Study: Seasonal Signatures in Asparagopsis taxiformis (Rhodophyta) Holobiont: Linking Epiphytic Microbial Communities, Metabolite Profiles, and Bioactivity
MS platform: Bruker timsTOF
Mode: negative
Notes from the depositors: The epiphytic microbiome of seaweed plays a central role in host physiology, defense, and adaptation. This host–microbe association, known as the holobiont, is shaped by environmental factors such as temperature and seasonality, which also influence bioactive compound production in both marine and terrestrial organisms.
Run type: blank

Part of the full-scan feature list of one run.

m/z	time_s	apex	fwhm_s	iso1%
278.8715	701	9.2e3	13	-
135.8948	701	8.9e3	23	-
201.8931	701	3.5e3	11	-
100.9680	701	2.8e3	19	-
298.8788	701	2.4e3	12	-
119.9244	701	2.3e3	14	-
300.8742	701	2.2e3	12	-
420.9717	701	2.0e3	11	-
382.8416	701	1.7e3	7	-
280.8675	701	1.5e3	7	-
134.8947	702	7.7e4	21	-
276.8750	702	3.7e4	18	-
136.8919	702	2.7e4	21	-
178.9451	702	7.4e3	15	-
180.9408	702	5.9e3	12	-
132.9002	702	4.2e3	18	-
416.8149	702	3.7e3	13	-
418.8110	702	2.6e3	11	-
436.8208	702	2.4e3	14	-
356.8483	702	2.3e3	21	-
180.8423	702	1.9e3	7	-
360.8394	702	1.8e3	8	-
358.8449	702	1.6e3	10	-
438.8176	702	1.5e3	7	-
277.8748	704	9.0e3	16	-
158.9391	704	4.9e3	19	-
137.8920	704	2.8e3	20	-
279.8713	704	1.7e3	11	-
160.9349	704	1.6e3	14	-
226.8304	705	6.0e3	25	-
354.8538	705	4.3e3	28	-
199.8974	705	1.7e3	23	-
198.8974	707	7.8e3	34	-
196.8692	707	2.2e3	16	-
156.9550	708	1.5e3	10	-
274.8797	709	4.6e3	17	-
246.8983	711	5.2e3	19	-
119.9469	711	1.9e3	13	-
180.9266	712	2.4e3	29	-
288.8884	713	2.1e3	12	-
134.9732	713	1.9e3	30	-
116.9725	714	2.1e3	29	-
118.9518	715	3.9e3	18	-
429.2135	715	2.1e3	14	-
248.8954	715	2.0e3	11	-
286.8906	717	4.0e3	19	-
392.8551	717	4.0e3	25	-
458.8274	717	2.9e3	45	-
352.8612	718	6.1e3	22	-
138.9105	719	3.9e3	55	-
498.8191	719	1.7e3	16	-
238.8701	722	1.9e3	20	-
244.8750	723	6.2e3	53	-
284.8674	723	3.7e3	50	-
234.8726	723	1.6e3	11	-
368.8486	723	1.6e3	20	-
240.8709	724	2.8e3	22	-
162.8936	724	2.5e3	17	-
496.7959	724	2.1e3	39	-
237.8713	724	1.7e3	14	-
194.9060	725	4.1e4	67	-
178.9031	725	3.8e3	53	-
562.7685	725	1.6e3	25	-
176.8953	727	4.9e3	60	-
456.8040	727	3.5e3	38	-
156.9212	727	2.2e3	61	-
628.7712	727	1.7e3	28	-
312.9144	728	1.3e4	45	-
350.8394	728	4.1e3	41	-
390.8317	728	3.4e3	40	-
192.9115	728	2.6e3	59	-
395.8508	728	2.1e3	25	-
195.9060	729	7.5e3	62	-
440.8607	730	1.5e4	33	-
347.8868	730	7.6e3	26	-
546.8251	730	5.4e3	24	-
824.7249	730	4.5e3	26	-
522.8062	730	2.6e3	32	-
612.7971	731	8.5e3	27	-
718.7610	731	3.7e3	26	-
376.9067	731	3.1e3	44	-
417.8617	731	3.0e3	31	-
665.7796	731	2.5e3	23	-
482.8712	731	1.9e3	32	-
368.8845	731	1.7e3	46	-
587.7998	731	1.5e3	14	-
400.8683	732	3.3e4	33	8
294.9041	732	1.9e4	44	-
506.8325	732	1.0e4	33	-
246.9427	732	2.3e3	61	-
540.8206	732	2.0e3	46	-
375.8546	733	3.4e3	25	-
270.9426	733	2.7e3	78	-
559.8153	733	2.4e3	20	-
562.7996	733	2.2e3	40	-
652.7899	733	1.5e3	26	-
228.9320	734	2.1e4	50	-
144.9756	734	1.0e4	57	-
579.8117	734	2.9e3	26	-
685.7765	734	2.0e3	17	-
355.8735	734	2.0e3	30	-
930.6883	734	1.9e3	21	-
373.8851	734	1.8e3	26	-
334.8966	735	2.9e4	39	-
206.9501	735	1.4e4	54	-
416.8421	735	4.1e3	46	-
140.9782	735	4.0e3	58	-
632.7941	735	2.8e3	21	-
428.8376	735	2.2e3	22	-
640.7813	735	2.2e3	32	-
673.7663	735	1.9e3	15	-
367.8829	736	7.3e3	25	-
162.9601	736	4.1e3	59	-
456.8348	736	3.5e3	39	-
384.8762	736	2.9e3	38	-
310.9352	736	2.8e3	66	-
416.8995	736	2.7e3	45	-
423.8184	736	1.7e3	13	-
428.8584	736	1.5e3	14	-
408.8558	737	2.5e3	30	-
375.8693	737	2.3e3	33	-
166.9574	737	2.1e3	48	-
474.8480	737	1.8e3	40	-
188.9395	738	2.9e4	58	-
580.8127	738	1.9e3	36	-
100.9857	740	9.6e3	70	-
350.8702	740	4.6e3	49	-
564.7919	741	1.6e3	42	-
476.8373	743	1.8e3	21	-
436.8431	744	2.3e3	44	-
434.8543	745	2.8e3	63	-
134.9732	746	1.8e3	36	-
370.8732	747	2.4e3	48	-
330.8800	749	1.9e3	36	-
272.8836	754	5.6e3	74	-
204.9708	756	1.9e3	126	-
264.9086	757	2.3e3	84	-
142.9962	758	1.7e3	59	-
224.9160	760	2.0e3	77	-
178.9030	780	1.5e3	5	-
154.9474	784	1.7e3	67	-
141.0169	785	5.3e3	126	-
217.0031	799	3.2e3	40	-
364.8734	807	1.5e3	23	-
328.8802	810	4.0e3	60	-
344.8781	811	1.8e3	18	-
394.8509	813	3.7e3	51	-
288.8873	813	2.2e3	58	-
500.8150	814	1.8e3	45	-
222.9152	815	4.3e3	59	-
244.9061	816	2.6e3	49	-
347.8863	819	1.9e3	17	-
612.7965	820	1.6e3	14	-
440.8605	821	4.4e3	37	-
246.9423	821	1.5e3	27	-
144.9647	822	4.1e3	13	-
299.0444	822	3.2e3	14	-
339.0031	822	2.3e3	8	-
512.9803	822	2.1e3	11	-
343.0620	822	2.0e3	7	-
447.0087	822	1.9e3	7	-
239.0776	823	3.7e4	11	15
261.0597	823	8.0e3	11	18
221.0671	823	6.5e3	10	-
301.0521	823	4.6e3	11	-
407.0166	823	2.4e3	10	-
472.9885	823	2.1e3	6	-
341.0449	823	2.0e3	9	-
293.1760	825	5.9e4	6	21
236.1054	825	1.8e4	6	13
221.1544	825	1.2e4	6	-
220.1468	825	8.0e3	6	-
315.1578	825	4.6e3	6	-
204.9134	830	3.8e3	52	-
456.8344	830	1.7e3	39	-
390.8316	831	1.5e3	29	-
161.1005	831	1.5e3	10	-
118.9519	831	1.5e3	34	-
310.8778	832	3.2e3	49	-
209.1548	833	2.5e3	4	-
350.8391	833	2.0e3	40	-
277.1842	834	8.5e3	7	-
166.9574	834	2.0e3	46	-
392.8550	834	2.0e3	22	-
284.8676	836	2.3e3	45	-
235.1215	837	1.4e4	6	-
221.1548	837	8.9e3	7	-
292.1927	837	6.1e3	6	-
265.1482	837	2.8e3	4	-
291.2000	838	5.5e3	8	-
244.8751	839	4.6e3	45	-
206.1556	839	2.9e3	5	-
311.1690	840	4.1e3	5	-
305.2158	842	3.5e3	7	-
325.1847	844	3.2e3	8	-
339.2002	849	4.2e3	6	-
274.1816	849	3.0e3	5	-
443.1415	850	1.8e3	35	-
172.8431	852	1.7e3	82	-
119.9471	855	1.6e3	45	-
199.1703	858	3.1e3	7	-
469.2386	858	2.0e3	42	-
365.1643	861	1.1e4	30	33
419.1514	861	2.9e3	20	-
489.2685	861	1.7e3	31	-
813.5725	863	2.2e3	33	-
453.2704	863	2.0e3	28	-
473.3853	864	1.1e4	34	-
446.2419	864	1.7e3	20	-
389.3092	865	1.4e4	35	-
409.2654	865	3.1e3	35	-
701.5934	865	2.8e3	29	-
641.5729	865	2.0e3	30	-
429.2135	865	1.8e3	55	-
327.1799	865	1.5e3	28	-
329.2884	866	1.6e4	40	-
467.2864	866	6.2e3	34	33
465.2241	866	2.3e3	31	-
343.2677	866	1.6e3	25	-
305.1976	867	2.2e4	37	-
718.3146	867	4.6e3	39	-
700.3240	867	2.6e3	30	-
375.2936	867	2.1e3	34	-
443.2421	868	1.2e4	26	31
691.2869	868	2.9e3	29	-
213.1859	868	1.7e3	4	-
407.2655	869	2.6e4	38	32
509.3618	869	8.1e3	26	-
474.3876	869	4.2e3	31	-
390.3121	869	4.1e3	34	25
429.2472	869	3.4e3	43	-
100.9336	869	2.2e3	37	-
533.4064	870	5.8e3	31	-
306.1998	870	5.4e3	38	-
312.2911	870	2.0e3	36	-
445.2394	871	5.0e3	25	-
330.2911	871	4.1e3	40	-
511.3597	871	3.8e3	26	-
519.3905	871	2.4e3	29	-
307.1955	871	2.3e3	34	-
299.0444	871	1.6e3	6	-
467.2309	872	2.9e3	35	-
533.3517	873	3.1e3	33	-
510.3645	873	3.0e3	27	-
172.9580	873	2.9e3	42	-
534.4088	873	2.4e3	32	-
174.8873	873	1.8e3	26	-
240.0786	873	1.6e3	17	-
690.2835	874	8.3e3	30	-
677.5495	874	3.8e3	28	52
136.8918	874	2.7e3	48	-
284.2599	874	2.6e3	36	-
719.3170	874	1.6e3	29	-
617.4824	874	1.6e3	19	-
221.0673	876	1.7e3	39	-
134.8947	877	6.6e3	50	-
156.9550	877	1.9e3	50	-
205.1598	878	4.1e4	8	16
239.2019	878	2.5e3	7	-
227.2019	884	1.8e4	6	13
